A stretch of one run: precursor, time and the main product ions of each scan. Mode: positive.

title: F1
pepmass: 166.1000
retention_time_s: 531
mz: [80.9478,81.0452,83.0611,84.0450,97.0802,109.0740,111.0550,124.0867,125.0687,125.0926,126.0809,138.0542,138.9832,141.9761,148.0850,150.0526,151.0137,166.0968]
intensity: [18,23,22,36,18,22,18,816,46,19,28,15,12,22,56,31,20,1000]

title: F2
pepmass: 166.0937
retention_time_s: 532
mz: [81.0469,82.0651,83.0599,84.0465,84.0657,107.0610,121.0735,122.0732,123.9966,124.0864,125.0777,126.0601,126.1000,138.0930,139.0796,148.0842,149.0833,166.0969]
intensity: [23,19,25,17,16,27,14,25,14,648,69,19,18,14,21,56,22,1000]

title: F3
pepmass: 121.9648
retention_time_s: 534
mz: [81.0437,95.0615,121.9656]
intensity: [50,68,1000]

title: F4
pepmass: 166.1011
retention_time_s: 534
mz: [80.9482,81.0391,82.9470,83.0624,84.0409,96.0802,107.0591,108.0629,123.0890,124.0870,125.0712,126.0829,148.0860,149.0697,149.0891,149.9117,166.0976]
intensity: [16,15,16,58,15,13,57,14,19,747,46,20,90,13,15,20,1000]

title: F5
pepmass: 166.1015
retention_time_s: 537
mz: [83.0496,83.0614,84.0441,85.0383,94.8657,107.0606,122.0861,123.0889,124.0460,124.0865,125.0718,125.0896,126.0655,138.0679,148.0862,149.0893]
intensity: [25,21,21,13,17,17,27,18,20,1000,78,47,21,28,71,53]

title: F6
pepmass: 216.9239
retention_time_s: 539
mz: [80.9460,90.9569,90.9800,119.0585,143.0615,150.0646,158.9650,175.1115,176.0911,177.0611,189.1120,200.1233,202.9572,215.0867]
intensity: [1000,372,337,233,209,325,407,349,256,279,360,279,337,291]

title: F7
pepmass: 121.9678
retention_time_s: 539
mz: [82.0637,90.0341,121.9645]
intensity: [182,182,1000]

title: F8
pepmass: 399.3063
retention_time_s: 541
mz: [90.9768,160.0124,173.0745,184.8871,190.9024,233.0048,233.0477,253.0949,290.9784,301.1431,352.7841,355.7804,379.3146,397.1444,397.1923,397.3360,397.3873,399.3087]
intensity: [40,37,37,133,43,41,53,35,44,34,34,44,53,37,37,43,34,1000]

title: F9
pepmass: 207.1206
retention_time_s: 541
mz: [80.9473,110.0618,124.0854,148.0867,150.0683,153.0665,154.9729,164.1198,165.1119,166.0978,167.0914,207.1228]
intensity: [59,53,168,293,53,89,66,86,1000,135,69,770]

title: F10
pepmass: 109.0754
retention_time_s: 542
mz: [108.0547,108.0799,108.5197,109.0767]
intensity: [49,164,77,1000]

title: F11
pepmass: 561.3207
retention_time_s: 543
mz: [98.8955,158.9609,184.8922,190.0139,216.9236,226.9528,254.8866,281.2953,282.2824,295.8966,299.3020,309.3292,310.3094,311.3151,337.1072,344.7716,559.3851,559.5200]
intensity: [118,158,175,114,152,121,145,135,407,121,131,333,421,118,175,114,1000,694]

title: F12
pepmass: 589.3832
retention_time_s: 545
mz: [87.0398,157.1224,184.8875,195.9732,226.8951,258.1631,315.1859,319.2131,331.2300,338.1164,353.3443,362.9028,383.2015,386.9724,390.1673,491.9972,587.5502,589.3832]
intensity: [27,27,37,56,31,67,28,28,28,27,29,31,36,34,30,28,1000,144]

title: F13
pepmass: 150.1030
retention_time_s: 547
mz: [80.9527,109.0772,122.0821,130.0785,132.0977,134.0692,148.0814,150.1032]
intensity: [81,119,145,64,99,70,49,1000]

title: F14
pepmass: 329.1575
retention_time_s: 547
mz: [87.9765,90.9793,123.0585,135.0047,149.0602,158.9657,162.9034,165.1119,191.8986,192.0032,207.1384,250.9989,272.0320,283.1445,284.8132,286.1970,327.2473,329.1550]
intensity: [73,181,78,85,149,220,80,71,69,94,69,71,76,121,92,69,82,1000]

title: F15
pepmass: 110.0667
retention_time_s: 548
mz: [87.9923,97.0101,100.0130,106.0154,110.0705]
intensity: [132,98,95,249,1000]

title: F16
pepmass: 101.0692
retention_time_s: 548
mz: [83.0853,101.0706]
intensity: [101,1000]

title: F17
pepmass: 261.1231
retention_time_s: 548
mz: [90.9775,124.0841,126.0272,134.9850,138.1091,139.0729,164.0992,189.1011,222.0999]
intensity: [1000,433,770,311,406,487,378,419,270]

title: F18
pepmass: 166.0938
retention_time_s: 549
mz: [81.0412,84.0451,85.0424,98.0978,107.0615,120.0798,123.0795,123.1571,124.0873,125.0673,125.0874,126.1277,137.1121,147.0915,148.0884,149.0871,149.1063,164.1165]
intensity: [28,37,28,19,44,22,30,23,1000,64,78,19,19,45,106,37,25,18]

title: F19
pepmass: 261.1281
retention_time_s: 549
mz: [90.9793,91.9824,125.0265,156.0026,158.9644,164.1236,175.1028,176.0769,189.0963,201.1054,203.0374,203.1234,205.1077,220.1363,232.1217,243.1596,244.1174,261.1304]
intensity: [284,51,70,76,107,51,87,70,59,81,67,67,87,65,56,84,56,1000]

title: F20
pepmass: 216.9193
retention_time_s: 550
mz: [80.9474,82.9355,90.9764,135.0647,136.0885,140.9463,142.0514,142.1246,157.0222,160.0871,168.0298,175.1122,200.0864,215.0832,215.2664]
intensity: [1000,210,696,174,181,167,159,123,116,167,174,174,123,232,145]

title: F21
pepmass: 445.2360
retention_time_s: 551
mz: [90.9772,100.1144,181.0874,195.9794,196.0527,232.9441,237.9711,245.0544,276.9498,279.1319,329.1609,331.9463,346.1750,389.1472,399.2459,443.1469,443.3340,445.2369]
intensity: [98,69,69,75,62,67,69,62,69,62,71,91,75,64,177,71,962,1000]

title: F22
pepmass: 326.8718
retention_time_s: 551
mz: [80.0275,90.9767,137.0538,147.0157,158.9658,159.9660,167.1018,184.9804,202.0909,208.0330,241.0935,261.8982,263.8910,265.1393,293.0575,310.1350,325.1561,325.2372]
intensity: [109,1000,96,174,556,93,96,71,87,109,68,93,100,71,113,116,180,103]

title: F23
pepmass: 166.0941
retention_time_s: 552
mz: [81.0413,83.0589,84.0446,107.0388,121.0661,123.0951,123.8487,124.0873,125.0834,133.0183,138.0935,148.0856,150.0607,166.0966]
intensity: [19,39,35,12,20,24,12,892,39,25,16,32,26,1000]

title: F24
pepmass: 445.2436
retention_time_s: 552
mz: [90.9764,162.0804,181.0812,195.9726,216.9264,226.9281,226.9604,255.0485,272.9547,315.0929,331.9437,357.0594,371.1624,383.2036,387.1949,399.2357,443.3351,445.2404]
intensity: [113,60,65,81,87,63,79,65,54,56,99,58,103,52,54,65,905,1000]

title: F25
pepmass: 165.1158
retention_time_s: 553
mz: [81.0416,83.0617,84.0450,92.0509,102.0432,107.0606,108.0799,119.9983,121.0790,124.0867,125.0801,134.0707,147.0914,148.0683,148.0864,149.0800,163.0752,165.1133]
intensity: [47,16,29,19,19,136,21,25,27,1000,74,24,18,20,96,31,15,594]

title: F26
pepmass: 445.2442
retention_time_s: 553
mz: [101.0742,107.9687,158.9624,164.0801,168.0731,175.0820,191.0579,213.9785,221.0225,226.9473,259.0418,275.1446,333.0806,375.3296,442.9262,443.1988,443.3365,445.2406]
intensity: [53,53,57,62,67,69,55,62,87,64,69,60,60,71,57,62,1000,796]

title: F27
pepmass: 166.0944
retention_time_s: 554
mz: [81.0419,107.0235,107.0576,121.0749,124.0864,125.0884,125.9086,126.0777,126.0873,126.1603,135.0808,148.0891,149.0823,149.8878,166.0978]
intensity: [14,12,18,22,975,53,12,13,15,11,25,59,20,12,1000]

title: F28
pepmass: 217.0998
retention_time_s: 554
mz: [80.9482,90.9733,110.0560,132.0565,132.0783,135.0580,136.0839,150.9893,159.1009,173.9878,175.1226,177.1105,199.0948]
intensity: [1000,590,230,330,320,260,160,220,300,220,270,230,290]

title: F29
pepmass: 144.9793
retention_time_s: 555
mz: [121.9658,123.9643,131.9620,132.9653,144.9819]
intensity: [1000,86,170,15,206]

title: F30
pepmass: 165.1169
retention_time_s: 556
mz: [83.0611,107.0613,109.0977,117.9783,120.0816,123.0575,123.0828,124.0866,125.0722,125.1107,136.0876,148.0883,149.0762,149.1089,165.1136]
intensity: [23,79,39,22,22,27,58,1000,112,52,23,117,20,20,482]

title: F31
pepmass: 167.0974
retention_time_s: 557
mz: [81.0379,84.0426,84.9600,124.0866,125.0704,125.0868,126.0710,138.1028,148.0897,149.0835,150.0651,151.0108,152.0089]
intensity: [27,100,29,1000,107,241,35,24,19,65,28,43,53]

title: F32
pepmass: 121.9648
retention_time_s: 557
mz: [98.9531,121.9648]
intensity: [30,1000]

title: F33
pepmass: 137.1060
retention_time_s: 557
mz: [96.0551,97.0742,119.0607,121.0765,121.0903,123.0797,137.1056]
intensity: [73,94,55,62,73,39,1000]

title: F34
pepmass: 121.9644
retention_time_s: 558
mz: [106.0648,121.9661]
intensity: [50,1000]

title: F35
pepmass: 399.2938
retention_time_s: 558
mz: [105.0035,132.9847,135.0035,144.0126,147.0143,148.0093,161.0750,168.0372,184.8843,230.9841,265.0800,269.1075,295.2015,301.0674,339.1243,397.2117,397.2831,397.3446]
intensity: [428,460,428,381,952,460,508,381,381,571,397,397,540,397,540,460,1000,492]

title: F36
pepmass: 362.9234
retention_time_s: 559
mz: [90.9768,105.0332,147.0538,158.9634,158.9876,163.0838,164.0807,166.0476,226.9512,227.0911,227.9537,231.9741,233.2365,279.2834,315.1477,360.9044,361.1422,361.2344]
intensity: [735,79,79,566,86,165,211,104,1000,82,86,93,86,122,118,122,129,165]

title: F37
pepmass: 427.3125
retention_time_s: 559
mz: [90.9785,123.0439,148.0061,158.9660,179.1122,184.8868,197.1135,226.9536,235.1256,259.0558,276.1508,289.1289,289.2162,325.1915,359.0722,359.2131,425.2202,425.2683]
intensity: [698,279,453,593,570,302,314,1000,430,302,302,407,337,372,291,372,849,593]

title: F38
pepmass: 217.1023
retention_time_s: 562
mz: [80.9482,82.9463,87.9754,90.9804,127.0750,136.0843,148.9329,157.0048,175.0866,189.1165,190.0982,199.1050,217.1042]
intensity: [180,57,28,105,57,42,29,32,37,34,50,38,1000]

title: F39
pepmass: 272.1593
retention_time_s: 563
mz: [85.1030,115.0381,135.0033,148.0922,149.0208,149.0729,150.1087,173.1063,184.8930,208.1341,214.1160,230.1401,231.1240,232.1576,254.2531,255.1171,270.2777,270.3234]
intensity: [433,483,683,583,417,417,483,533,450,467,583,950,567,667,517,483,567,1000]

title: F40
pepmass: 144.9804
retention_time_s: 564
mz: [104.0445,121.9655,122.9719,123.9619,131.9616,144.9822]
intensity: [14,1000,13,54,104,312]

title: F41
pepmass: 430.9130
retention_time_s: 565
mz: [90.9776,94.0768,120.9881,145.0378,148.9405,158.9635,179.0783,209.0727,226.9515,296.8987,301.7850,321.2348,365.1370,385.1074,428.3089,429.2819,429.3202,429.3949]
intensity: [343,56,65,53,71,238,51,56,1000,85,49,56,82,56,154,401,283,73]

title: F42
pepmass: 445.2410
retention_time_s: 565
mz: [166.0603,184.9769,216.0486,255.1179,289.1846,302.9992,304.9857,307.1064,337.1157,345.1787,376.9230,384.1916,385.1849,389.1493,443.0896,443.1843,443.2891,443.3386]
intensity: [97,91,100,132,94,125,97,85,107,85,110,94,81,85,97,100,119,1000]

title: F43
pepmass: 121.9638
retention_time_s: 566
mz: [121.0770,121.9644,122.0714,122.0971]
intensity: [34,1000,241,496]

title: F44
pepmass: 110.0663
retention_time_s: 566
mz: [95.5102,108.5165]
intensity: [375,1000]

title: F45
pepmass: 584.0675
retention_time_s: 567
mz: [80.9481,81.0312,87.0423,101.0704,186.9956,195.9756,200.9509,263.9558,321.9170,337.1005,368.9610,380.9803,467.9056,494.8972,549.2084,582.2875,582.3697,582.4382]
intensity: [128,120,128,132,157,157,132,145,149,252,136,145,157,343,128,178,1000,124]

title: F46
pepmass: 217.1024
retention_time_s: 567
mz: [80.9476,90.9756,98.9612,135.0544,136.0915,149.0707,156.1747,162.1272,175.0957,177.1269,188.1192,202.0650,217.1044]
intensity: [120,193,46,37,46,29,42,29,52,27,64,47,1000]

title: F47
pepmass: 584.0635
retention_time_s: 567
mz: [101.0710,148.0128,184.8958,195.9724,235.9680,263.9553,303.9486,311.8727,331.9437,337.1073,368.9473,379.9355,423.7666,494.8991,573.0479,580.6376,582.3684,584.0654]
intensity: [173,108,130,318,198,161,114,173,157,238,111,154,133,271,120,117,605,1000]

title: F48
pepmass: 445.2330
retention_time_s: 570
mz: [102.0764,177.0284,179.0675,184.8993,191.9494,201.0657,235.0900,253.9483,263.9561,276.9495,315.0932,389.1654,390.1765,399.2180,443.2201,443.2450,443.3349,445.2346]
intensity: [63,63,161,59,65,77,59,69,83,79,104,69,73,79,209,213,780,1000]

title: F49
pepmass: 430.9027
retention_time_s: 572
mz: [90.9760,148.0024,158.9659,159.0713,162.9967,169.0005,191.0142,226.9516,267.0934,294.9376,345.1808,417.3226,428.2067,428.2705,428.3058,428.7362,429.2866,429.3333]
intensity: [289,64,281,66,81,49,53,1000,72,87,91,64,62,70,219,91,451,123]

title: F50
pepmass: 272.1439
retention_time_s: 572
mz: [86.1079,95.0875,121.0756,123.0832,135.0001,137.1111,148.0899,184.8936,200.0868,213.1222,219.2095,230.1366,231.1106,245.1065,257.1355,269.8764,270.2425,270.2787]
intensity: [199,131,230,126,278,136,220,105,147,147,105,1000,319,126,141,126,126,733]

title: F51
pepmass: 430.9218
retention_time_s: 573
mz: [90.9753,100.1158,105.0061,158.9692,164.0797,195.9746,215.0596,226.9504,260.9517,275.9046,295.1646,297.1445,337.0130,394.3024,428.3034,429.2462,429.2832,429.3139]
intensity: [196,67,89,100,65,89,69,1000,65,65,65,69,84,60,273,127,354,266]

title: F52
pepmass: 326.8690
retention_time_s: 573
mz: [81.0288,87.9771,90.9762,91.9828,105.0040,123.0496,147.1056,158.9639,172.9950,178.8775,183.0719,191.0217,195.0129,195.9714,249.1393,270.0938,325.1559,325.3182]
intensity: [66,252,1000,75,119,102,80,501,94,66,100,111,66,64,86,66,69,125]

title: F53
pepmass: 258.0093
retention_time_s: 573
mz: [87.9775,90.9760,105.0058,120.9866,145.0190,148.0049,155.9651,190.0168,190.8960,190.9742,191.0137,192.0228,198.1910,200.1078,208.9835,213.0094,214.0121,242.1529]
intensity: [190,1000,77,223,77,90,58,181,55,94,465,74,84,58,71,61,77,106]

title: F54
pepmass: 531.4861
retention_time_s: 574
mz: [90.9784,104.9925,111.0805,124.0518,158.9595,183.1034,190.0169,216.9210,226.9470,295.1214,318.9554,325.9944,331.9442,335.9927,362.9370,436.9349,529.3313,531.4846]
intensity: [52,44,55,65,89,62,52,82,131,59,46,73,73,47,54,149,55,1000]

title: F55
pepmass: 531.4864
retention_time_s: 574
mz: [90.9755,123.0425,148.0050,158.9632,190.0141,226.9504,235.9663,261.1737,263.9589,294.9396,362.9319,417.2406,488.9400,493.0235,512.3651,529.3623,529.4263,531.4867]
intensity: [35,40,44,95,45,610,35,35,31,49,32,31,40,32,33,49,32,1000]

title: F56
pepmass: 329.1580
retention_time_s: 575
mz: [90.9755,91.9835,94.0402,105.0345,124.0866,148.0119,149.0425,149.0624,158.9632,165.1137,197.1173,207.0959,207.1293,233.9090,263.8889,293.2076,327.2486,329.1574]
intensity: [380,56,58,60,103,62,62,87,262,72,62,60,105,58,60,62,70,1000]

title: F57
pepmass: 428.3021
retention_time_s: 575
mz: [87.9813,90.9612,90.9757,158.9642,191.0067,195.1066,197.0787,226.9496,233.0250,233.0743,241.1061,252.1215,295.8886,317.8729,344.2300,360.9641,364.9749,380.2012]
intensity: [188,96,757,298,110,199,113,1000,219,110,103,120,96,123,113,99,103,96]

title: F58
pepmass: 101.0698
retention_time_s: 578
mz: [83.0870,99.0871,101.0703]
intensity: [101,19,1000]

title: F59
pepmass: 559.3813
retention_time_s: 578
mz: [147.9813,173.0274,181.0751,190.0218,195.9688,203.1250,226.9546,261.0766,311.1907,317.8759,322.8992,337.1052,346.9720,423.2175,504.9228,515.3213,557.4075,559.3788]
intensity: [101,75,90,98,83,129,189,83,80,109,88,124,106,116,83,258,147,1000]

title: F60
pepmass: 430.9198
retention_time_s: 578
mz: [90.9762,123.0401,132.9884,148.0075,158.9641,177.1246,214.0188,216.9237,223.0897,226.9506,271.1295,294.9531,295.8893,362.8995,362.9356,428.3002,429.1999,429.2844]
intensity: [323,66,64,51,258,64,53,87,57,1000,66,72,62,53,89,94,62,466]

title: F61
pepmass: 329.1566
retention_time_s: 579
mz: [90.9770,105.0329,148.0889,149.0627,158.9623,183.0443,190.0208,203.0483,207.1207,213.0786,215.9919,263.9591,268.1348,287.0047,288.9522,327.1745,327.2503,329.1562]
intensity: [388,67,64,172,162,80,77,59,165,57,64,62,72,72,72,64,64,1000]

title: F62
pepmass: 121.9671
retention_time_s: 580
mz: [83.0603,121.9650]
intensity: [76,1000]

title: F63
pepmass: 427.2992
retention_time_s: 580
mz: [90.9793,148.0163,148.0434,190.9010,193.0823,226.9385,236.1148,236.9837,241.1377,252.8708,315.9718,357.2015,391.2159,425.2115,425.2412,425.2744,425.3680,427.3026]
intensity: [350,85,63,60,65,104,77,58,68,80,63,68,70,184,128,106,80,1000]

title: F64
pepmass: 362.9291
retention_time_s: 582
mz: [87.9812,90.9772,113.1325,148.9352,151.1029,158.9628,195.1025,217.0856,221.1152,225.0707,226.8782,226.8963,226.9501,305.1753,319.1817,320.1462,329.1987,361.1393]
intensity: [166,762,83,86,96,1000,132,76,129,76,86,106,775,83,86,89,103,285]

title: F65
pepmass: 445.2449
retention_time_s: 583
mz: [128.9547,138.9077,179.0595,195.9698,205.1015,214.0160,226.9527,233.9385,234.0235,235.0024,239.9613,257.3191,343.1615,389.1587,399.2234,440.6561,443.2686,443.3282]
intensity: [114,110,99,337,99,136,271,106,103,106,128,99,114,121,103,114,168,1000]

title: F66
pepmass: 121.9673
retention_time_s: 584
mz: [82.0860,121.9661]
intensity: [51,1000]

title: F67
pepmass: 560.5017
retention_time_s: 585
mz: [90.9763,120.9866,158.9610,195.1046,226.9522,229.2456,235.9680,258.0009,322.0444,337.0967,399.3040,425.0070,466.9307,515.3201,516.3170,557.4315,558.4233,560.4977]
intensity: [130,102,207,100,145,92,95,82,97,100,97,92,85,232,170,97,92,1000]

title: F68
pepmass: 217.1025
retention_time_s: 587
mz: [80.9488,90.9769,105.0016,132.0566,148.8967,160.0886,161.1012,167.0468,172.0823,175.1114,176.1087,193.8801,217.1037]
intensity: [166,159,35,49,23,24,31,24,24,32,37,33,1000]

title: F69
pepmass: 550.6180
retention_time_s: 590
mz: [152.0016,179.0728,191.0205,235.9570,254.0257,256.9397,283.1655,337.1084,341.1541,350.9172,365.1634,369.1904,391.2046,401.9455,408.9467,481.2344,489.9607,548.5521]
intensity: [810,738,690,714,667,667,619,857,905,667,738,1000,976,619,881,714,738,690]

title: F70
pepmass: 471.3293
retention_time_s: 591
mz: [87.9784,169.0546,181.1259,193.0870,195.9711,218.9321,257.9973,259.0114,264.1392,270.9798,321.3410,336.9155,337.0979,386.9577,468.7854,469.3205,469.3891,471.3278]
intensity: [85,41,60,46,68,55,56,60,62,51,41,63,185,62,53,62,70,1000]

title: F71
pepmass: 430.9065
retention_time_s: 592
mz: [90.9751,100.1115,127.1140,129.9896,147.0130,158.9642,190.0135,195.9475,226.7594,226.8973,226.9504,283.9085,295.0962,305.0786,311.2986,428.3046,429.2780,429.3157]
intensity: [602,86,68,106,63,494,73,81,83,68,1000,83,76,86,65,282,191,327]

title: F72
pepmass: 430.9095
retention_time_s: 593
mz: [90.9760,158.9368,158.9665,184.8852,189.1701,191.0155,226.9142,226.9511,227.9485,230.0882,256.8669,257.9493,294.9398,297.1609,428.3068,429.1904,429.2197,429.2820]
intensity: [173,83,139,85,54,70,58,1000,112,44,58,66,97,48,304,46,56,320]

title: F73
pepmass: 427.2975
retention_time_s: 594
mz: [90.9760,95.0457,148.0117,193.1202,198.9953,209.1103,223.1029,226.9500,247.1673,284.1140,293.2193,323.1806,360.0919,367.1469,410.3214,425.2137,425.2419,425.2886]
intensity: [1000,113,122,130,109,117,187,509,122,148,139,130,165,122,165,283,209,183]

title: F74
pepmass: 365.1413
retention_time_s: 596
mz: [90.9752,101.0558,132.9874,148.0059,151.0117,158.9621,162.9942,163.0925,170.0382,179.0705,217.0748,219.0155,226.9498,227.1468,235.0486,253.9423,294.9377,308.1779]
intensity: [532,76,73,78,70,770,81,95,84,76,123,70,1000,87,84,87,95,73]

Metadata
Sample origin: Homo sapiens
MS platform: impact
Method: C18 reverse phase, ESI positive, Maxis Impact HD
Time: day 12
Clinical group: healthy
Extract: ethanol-water (9:1)
Material: feces
Dataset: Malawi Legume Study
Repository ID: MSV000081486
